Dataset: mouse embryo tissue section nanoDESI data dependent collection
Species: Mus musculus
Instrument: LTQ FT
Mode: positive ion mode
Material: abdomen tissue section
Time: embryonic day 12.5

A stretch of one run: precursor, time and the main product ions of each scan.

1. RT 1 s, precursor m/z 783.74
599.4892: 242
600.5249: 105
601.6532: 40
723.5084: 1000
724.4979: 387
725.5050: 126

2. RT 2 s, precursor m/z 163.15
59.9699: 927
61.0606: 43
84.9024: 52
102.0098: 260
103.0216: 1000
103.9798: 49

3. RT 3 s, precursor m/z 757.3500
551.5763: 45
573.5276: 191
574.6469: 85
696.8414: 78
697.4736: 1000
698.4650: 326

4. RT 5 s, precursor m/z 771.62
587.3267: 58
588.5118: 35
589.4867: 56
711.4981: 967
712.6556: 462
713.5693: 1000

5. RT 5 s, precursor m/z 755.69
571.4399: 116
572.5399: 60
573.5835: 202
695.4736: 605
696.5105: 220
697.5596: 1000

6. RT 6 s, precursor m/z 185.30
124.9559: 1000
125.9518: 268
167.0316: 346
168.0241: 112

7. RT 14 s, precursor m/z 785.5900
601.5214: 151
602.5786: 45
725.4294: 1000
726.4885: 244
727.5029: 43
743.4468: 33

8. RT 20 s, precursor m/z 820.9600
637.3242: 97
760.7205: 196
761.4510: 1000
762.5015: 402

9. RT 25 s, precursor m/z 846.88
560.3349: 41
561.4064: 79
562.2983: 50
645.4633: 55
663.4141: 88
664.4547: 38
688.4132: 35
704.4266: 80
758.4114: 47
759.6174: 43
770.5701: 83
771.5991: 183
772.5364: 594
773.6525: 158
778.6292: 80
785.6390: 168
786.6335: 475
787.4597: 1000
788.4304: 398
789.5900: 41
802.5325: 54
803.4890: 49

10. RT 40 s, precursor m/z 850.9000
666.3411: 93
667.4128: 61
781.5125: 108
782.5825: 929
783.6233: 369
789.5460: 124
790.4797: 1000
791.4762: 689
792.4695: 282

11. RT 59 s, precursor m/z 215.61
83.9924: 1000
85.0781: 32
127.0178: 910
128.0916: 67
129.1550: 388
130.1270: 32
141.0981: 948
142.1300: 79
198.1008: 481
199.2087: 75

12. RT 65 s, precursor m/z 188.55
72.0927: 52
100.0413: 120
114.0378: 56
117.0687: 152
131.0533: 71
144.0999: 43
171.1741: 1000
172.1597: 143

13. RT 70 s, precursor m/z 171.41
96.0108: 31
108.1029: 118
112.0965: 125
127.0617: 43
153.0541: 1000
154.0654: 392

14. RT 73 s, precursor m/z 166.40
73.9599: 32
94.0165: 204
100.1367: 127
106.8557: 152
120.0893: 1000
121.1031: 101
121.9740: 690
136.0282: 33
138.0817: 30
148.1097: 30
149.0043: 93

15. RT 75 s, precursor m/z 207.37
72.0494: 40
80.9643: 50
86.9498: 30
104.1127: 31
118.1444: 67
119.1107: 53
122.8319: 388
135.1239: 56
137.1497: 471
146.9431: 1000
148.0152: 84
149.1361: 47
149.9709: 75
163.1221: 37
166.0094: 122
190.0625: 136
191.1341: 69

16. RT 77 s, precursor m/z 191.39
117.9718: 78
122.9148: 1000
123.9393: 31
149.9781: 58
172.9980: 107
173.9744: 264
175.0852: 69

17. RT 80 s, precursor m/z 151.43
71.9707: 37
76.0497: 431
82.9000: 279
91.0108: 1000
104.8994: 80
106.0269: 37
121.0418: 63
133.0365: 95
134.1154: 93
137.1343: 89

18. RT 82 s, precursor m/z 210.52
72.0976: 159
84.0439: 38
96.0624: 99
139.1432: 92
150.9804: 48
193.2282: 1000
194.1202: 145

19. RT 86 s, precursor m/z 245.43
84.9415: 854
129.0860: 36
132.0520: 31
134.0607: 54
144.0840: 45
168.9562: 54
171.1943: 164
176.9577: 48
178.0562: 64
186.0618: 194
187.1184: 1000
188.1012: 47
200.0870: 35
227.2677: 60

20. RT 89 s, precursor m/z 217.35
71.9838: 229
80.9924: 775
84.0981: 517
85.0500: 568
88.9974: 176
96.0889: 75
96.8903: 115
117.9610: 81
128.1465: 248
129.1738: 234
142.1648: 339
148.9593: 371
149.9788: 479
157.0994: 172
158.0449: 193
159.1269: 1000
180.9020: 66
185.1755: 158
198.2129: 53
199.1183: 224
200.2406: 585

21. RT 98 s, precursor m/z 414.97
170.9430: 88
172.0480: 41
189.2105: 122
190.1594: 33
301.2513: 600
302.1766: 1000
303.2666: 194
371.1805: 47

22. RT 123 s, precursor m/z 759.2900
574.7799: 50
575.5419: 125
699.3771: 1000
700.4486: 198

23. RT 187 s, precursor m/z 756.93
551.5909: 52
572.5996: 73
573.5614: 265
574.6538: 63
695.6594: 48
696.7422: 453
697.5094: 1000
698.5051: 244

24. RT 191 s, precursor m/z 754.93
549.5767: 34
571.5781: 264
572.5352: 94
695.3649: 1000
696.4075: 292

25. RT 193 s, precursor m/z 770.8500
587.1325: 57
710.3910: 268
711.3986: 1000
712.3850: 272

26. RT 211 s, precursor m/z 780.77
596.8090: 33
597.5862: 339
598.6413: 121
721.4283: 1000
722.5590: 311

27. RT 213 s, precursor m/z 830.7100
388.3265: 30
500.3346: 48
585.4272: 33
613.4264: 38
629.5150: 31
646.6094: 80
647.5616: 360
648.5864: 156
672.6545: 31
688.5367: 42
756.5629: 51
769.6277: 70
770.5630: 454
771.4879: 1000
772.4674: 409

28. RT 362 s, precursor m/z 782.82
577.6082: 40
598.5199: 39
599.5239: 315
600.6388: 93
722.6947: 186
723.5177: 1000
724.4773: 267

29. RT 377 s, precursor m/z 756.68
551.4996: 42
572.5161: 59
573.4601: 255
574.4257: 101
696.5007: 300
697.4872: 1000
698.5106: 316

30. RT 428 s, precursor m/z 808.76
603.5483: 36
624.6250: 61
625.5634: 371
626.6030: 160
748.6543: 328
749.4945: 1000
750.4540: 342

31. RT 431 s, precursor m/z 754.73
549.5243: 32
571.4875: 306
572.5641: 89
695.4102: 1000
696.4337: 289

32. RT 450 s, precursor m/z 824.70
640.3564: 32
641.3710: 71
755.3247: 58
756.5150: 226
757.5060: 57
763.6575: 33
764.6798: 307
765.4670: 1000
766.5273: 373

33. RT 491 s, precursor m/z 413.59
171.0291: 56
189.0213: 102
301.2003: 1000
302.2783: 160

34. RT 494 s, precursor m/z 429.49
139.9258: 136
153.1079: 91
165.0719: 58
266.0969: 89
269.2447: 125
271.3128: 82
275.3103: 63
281.8737: 58
302.3186: 158
312.0906: 158
317.8658: 35
355.7718: 138
361.8585: 150
369.1656: 296
382.1591: 128
384.3858: 141
387.4736: 1000
397.8589: 450
399.2734: 131
410.1814: 81

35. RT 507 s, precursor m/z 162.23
59.9671: 970
60.9641: 63
84.9907: 70
102.1062: 385
103.0550: 1000
104.0282: 58

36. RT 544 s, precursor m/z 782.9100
577.5454: 35
598.8613: 57
599.5709: 281
600.6011: 136
722.7385: 225
723.4904: 1000
724.4622: 382

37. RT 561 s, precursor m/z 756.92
551.5435: 50
572.7096: 83
573.5562: 227
574.5325: 68
695.6337: 33
696.7183: 410
697.5535: 1000
698.6173: 216

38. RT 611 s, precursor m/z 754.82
549.5762: 48
571.4670: 349
572.5146: 125
694.7462: 150
695.4467: 1000
696.5037: 348

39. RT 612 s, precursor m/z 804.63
413.2989: 1000
414.3807: 167
620.8395: 36
621.5564: 270
622.6002: 58
744.7230: 144
745.4926: 735
746.4321: 148

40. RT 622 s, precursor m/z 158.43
57.9523: 38
70.0988: 44
72.0993: 562
84.0357: 245
87.1232: 61
90.1072: 271
90.9503: 1000
113.9982: 218
115.0106: 292
132.0360: 30
141.1488: 410
142.1782: 42

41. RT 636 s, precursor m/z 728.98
523.6055: 35
545.4252: 248
668.5744: 183
669.4362: 1000
670.4957: 93

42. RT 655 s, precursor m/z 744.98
561.4509: 44
683.5488: 35
684.7444: 453
685.4291: 1000
686.3654: 303

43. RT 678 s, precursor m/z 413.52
171.0325: 74
189.1425: 103
301.1573: 1000
302.2681: 161
320.2917: 40

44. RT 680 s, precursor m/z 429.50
165.1497: 172
192.2102: 92
222.0941: 135
234.8256: 108
267.1879: 72
268.1981: 94
292.2639: 110
301.3092: 86
311.3147: 119
317.2231: 62
332.2953: 66
333.0759: 62
342.2224: 84
357.4197: 144
361.2092: 99
370.0385: 359
380.8901: 122
387.2485: 1000
388.2316: 115
397.1720: 68
398.4436: 157
411.3211: 69

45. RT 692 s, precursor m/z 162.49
60.0217: 985
85.0795: 78
102.1116: 371
102.9922: 1000
104.0644: 58

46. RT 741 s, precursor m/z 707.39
272.9514: 31
522.3530: 42
523.4601: 60
536.9102: 57
537.6091: 31
579.5059: 34
587.5803: 40
615.4415: 82
629.2394: 44
638.0591: 32
646.6843: 80
647.4290: 1000
648.5056: 248
649.6541: 69
662.3137: 72
664.6168: 39
669.7584: 59
672.5856: 99
674.6118: 108
675.8396: 119
676.8042: 34
688.5172: 49

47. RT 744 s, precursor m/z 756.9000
551.6217: 48
572.5172: 61
573.5190: 271
574.6714: 81
695.6111: 54
696.5837: 406
697.4705: 1000
698.4934: 312

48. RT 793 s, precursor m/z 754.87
549.5453: 34
571.4504: 290
572.5759: 102
695.3856: 1000
696.4579: 286

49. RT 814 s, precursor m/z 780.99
575.6404: 33
596.7242: 51
597.4938: 361
598.5059: 153
720.9268: 199
721.5568: 1000
722.5505: 338

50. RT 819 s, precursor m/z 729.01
523.6545: 43
545.5023: 233
546.5363: 59
668.6702: 186
669.4399: 1000
670.4943: 190

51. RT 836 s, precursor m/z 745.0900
561.3627: 44
684.5903: 182
685.3687: 1000
686.3934: 339

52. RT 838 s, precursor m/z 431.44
271.2371: 293
279.3289: 387
309.3364: 325
311.3211: 558
312.1536: 215
313.0524: 266
315.0646: 212
318.3192: 303
327.3276: 258
343.4175: 258
345.0605: 527
346.7783: 265
355.2710: 257
371.0938: 702
372.1230: 441
373.0937: 222
384.6857: 298
388.3528: 1000
389.4619: 770
398.4436: 411
399.3560: 359
412.3900: 520

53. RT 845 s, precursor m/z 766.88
583.5543: 147
603.6630: 38
617.6485: 37
624.7554: 100
625.5821: 268
626.6411: 84
643.6373: 40
679.4323: 31
706.8828: 407
707.5782: 1000
708.5061: 319
722.4998: 157
723.4594: 613
724.5237: 164
733.5232: 35
735.7286: 70

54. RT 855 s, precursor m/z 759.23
553.6230: 33
574.4994: 77
575.4810: 156
697.8519: 45
698.7144: 275
699.4893: 1000
700.4535: 172

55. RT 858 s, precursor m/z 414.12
170.9917: 89
189.0078: 102
301.2094: 1000
302.1686: 142

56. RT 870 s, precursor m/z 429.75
179.8774: 73
205.1702: 129
211.1756: 64
246.0679: 165
253.9699: 116
281.0777: 59
302.2426: 100
311.3193: 481
316.9743: 229
343.0450: 89
345.3004: 122
354.3913: 61
361.0144: 66
369.4046: 109
370.1831: 100
383.3789: 195
384.2690: 120
385.2440: 94
387.2882: 1000
397.1306: 197
398.3567: 116
412.4114: 99

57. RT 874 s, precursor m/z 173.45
69.0426: 32
105.0248: 59
115.0804: 116
155.0994: 31
156.0796: 1000
157.2049: 214

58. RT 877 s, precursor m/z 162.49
60.0079: 975
84.9939: 76
102.0901: 316
103.0734: 1000
104.1042: 33

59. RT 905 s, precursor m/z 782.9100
577.5494: 44
598.6723: 43
599.5193: 314
600.5599: 134
722.8193: 179
723.5199: 1000
724.5577: 365

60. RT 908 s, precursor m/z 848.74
665.3966: 102
705.5452: 34
780.6074: 93
787.7346: 45
788.6371: 360
789.4789: 1000
790.5294: 401
